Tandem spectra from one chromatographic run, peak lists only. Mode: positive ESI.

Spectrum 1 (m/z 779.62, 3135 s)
strong (>30%): 227.2003 233.1743 241.1795 255.2316 259.1900 413.2654 441.2963
medium (5-30%): 307.2625 523.4706 737.5004

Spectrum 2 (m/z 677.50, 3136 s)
strong (>30%): 259.2417 338.3415 357.2419 537.4871
medium (5-30%): 189.1635 233.1744 303.3042 321.3145 361.2731 538.4907

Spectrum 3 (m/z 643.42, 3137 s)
strong (>30%): 253.1407 413.2657
medium (5-30%): 233.1745 254.1441 283.2624 301.1406 309.2780 414.2692 502.4973 563.3764

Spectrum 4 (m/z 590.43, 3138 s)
strong (>30%): 175.1330 219.2107 233.1741 253.1408 353.1269 413.2659 414.2694 572.5401
medium (5-30%): 283.2623 301.1408

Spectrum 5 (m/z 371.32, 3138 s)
strong (>30%): 111.0444 129.0547 285.0092
medium (5-30%): 147.0650 268.2633 268.9774 286.0095 287.0069 299.0610 355.0694

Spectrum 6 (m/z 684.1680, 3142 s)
strong (>30%): 149.0233 236.1488 442.3522 460.3628
medium (5-30%): 157.1222 175.1328 233.1744 413.2655 443.3560 461.3665

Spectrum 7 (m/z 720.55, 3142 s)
strong (>30%): 255.2316
medium (5-30%): 227.2005 256.2350 283.2629 413.2661
weak (<5%): 233.1744 284.2660 394.3466 495.2651 550.5568

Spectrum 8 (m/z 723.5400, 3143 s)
strong (>30%): 707.6292
medium (5-30%): 227.2003 233.1745 255.2316 256.2349 278.2839 413.2657 422.3627 546.5248 663.6382

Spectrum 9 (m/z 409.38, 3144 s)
strong (>30%): 149.0233
medium (5-30%): 150.0266 167.0339
weak (<5%): 121.1014 123.1170 135.1168 137.1325 149.1323 163.1481 409.3837

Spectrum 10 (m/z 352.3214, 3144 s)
strong (>30%): 57.0707 67.0549 69.0706 71.0863 81.0705 83.0861 95.0860 97.1016 109.1015 123.1171

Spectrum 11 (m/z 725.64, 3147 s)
strong (>30%): 707.6290 708.6321
medium (5-30%): 278.2838 336.3257 413.2657 422.3620 546.5242 663.6396 709.6356 725.6445

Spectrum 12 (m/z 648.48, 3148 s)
strong (>30%): 347.1766 441.2912 442.2944
medium (5-30%): 233.1745 291.1143 312.3255 338.3414 385.2287 591.3954 592.3990

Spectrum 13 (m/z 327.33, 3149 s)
strong (>30%): 98.9846
medium (5-30%): 174.9921 299.2941
weak (<5%): 95.0860 97.1017 109.1014 121.1014 135.1169 149.1325 300.2973

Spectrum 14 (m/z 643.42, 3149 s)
strong (>30%): 253.1407 413.2657
medium (5-30%): 233.1743 254.1440 283.2627 301.1406 309.2782 414.2690 621.4176 641.4344

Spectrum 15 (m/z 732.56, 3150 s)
strong (>30%): 227.2003 228.2038 309.2783 310.2817 393.2961 394.3460
medium (5-30%): 233.1743 311.2861 395.3505 397.3446

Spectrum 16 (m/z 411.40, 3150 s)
strong (>30%): 301.1405
medium (5-30%): 149.0233 149.1326 150.0265 171.0052 189.0158 409.1827
weak (<5%): 135.1167 163.1480 409.3811

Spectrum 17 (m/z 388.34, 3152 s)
strong (>30%): 111.0443 129.0546
medium (5-30%): 130.0579 133.0858 147.0650 285.0091 286.0093 299.2938 355.0692 356.0699

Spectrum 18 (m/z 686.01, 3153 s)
strong (>30%): 442.3524 460.3626 461.3658 683.4639 684.4655
medium (5-30%): 233.1744 236.1486 290.2837 413.2653 679.4594

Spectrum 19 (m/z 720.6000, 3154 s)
strong (>30%): 227.2004 283.2628
medium (5-30%): 228.2038 255.2316 284.2661 413.2655
weak (<5%): 233.1747 256.2351 394.3454 550.5570

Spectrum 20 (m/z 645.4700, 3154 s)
strong (>30%): 253.1407 347.1765 413.2656 441.2912
medium (5-30%): 254.1443 301.1405 309.2778 385.2304 414.2691 591.3953

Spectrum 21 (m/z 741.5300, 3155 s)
strong (>30%): 175.1329 413.2658 741.5279
medium (5-30%): 157.1223 184.0733 233.1745 283.2629 299.0615 301.1407 414.2692

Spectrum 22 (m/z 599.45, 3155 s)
strong (>30%): 175.1327 233.1742 413.2654
medium (5-30%): 283.2627 309.2779 311.2930 389.2500 447.2921 505.3332 563.3775

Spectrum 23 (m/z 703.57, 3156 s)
strong (>30%): 227.2004 283.2628
medium (5-30%): 228.2037 255.2317 284.2661 312.3257
weak (<5%): 233.1745 505.3354 621.4173 679.4603

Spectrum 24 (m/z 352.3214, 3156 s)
strong (>30%): 57.0707 67.0550 69.0706 71.0863 81.0705 83.0861 95.0860 97.1016 109.1015 123.1170

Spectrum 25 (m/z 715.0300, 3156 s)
strong (>30%): 236.1491 456.3681 474.3786 475.3818 712.6081
medium (5-30%): 227.2001 233.1747 413.2652 457.3716 476.3847

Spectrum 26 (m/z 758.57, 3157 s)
strong (>30%): 227.2004 233.1744 283.2625 285.0093 299.0612 309.2782 353.1262 355.0694 359.0280 413.2651

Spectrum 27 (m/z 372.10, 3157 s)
strong (>30%): 111.0443 129.0546 285.0091
medium (5-30%): 147.0650 268.2630 268.9773 286.0092 287.0066 299.0612 355.0694

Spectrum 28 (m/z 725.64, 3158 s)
strong (>30%): 278.2838 707.6292 708.6322
medium (5-30%): 336.3254 413.2657 422.3624 546.5242 663.6390 709.6357 725.6371

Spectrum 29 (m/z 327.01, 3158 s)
strong (>30%): 98.9846
medium (5-30%): 174.9921 299.2941
weak (<5%): 95.0860 97.1017 109.1016 135.1168 149.1325 176.9891 300.2974

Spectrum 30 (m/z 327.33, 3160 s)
strong (>30%): 98.9846
medium (5-30%): 174.9921 299.2940
weak (<5%): 95.0860 97.1017 109.1015 135.1169 149.1325 176.9890 300.2975

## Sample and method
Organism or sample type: Theonella swinhoei
Instrument: Q Exactive
Preparation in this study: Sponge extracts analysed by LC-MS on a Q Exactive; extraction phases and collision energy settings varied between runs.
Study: Theonella swinhoei (white chemotype)
Accession: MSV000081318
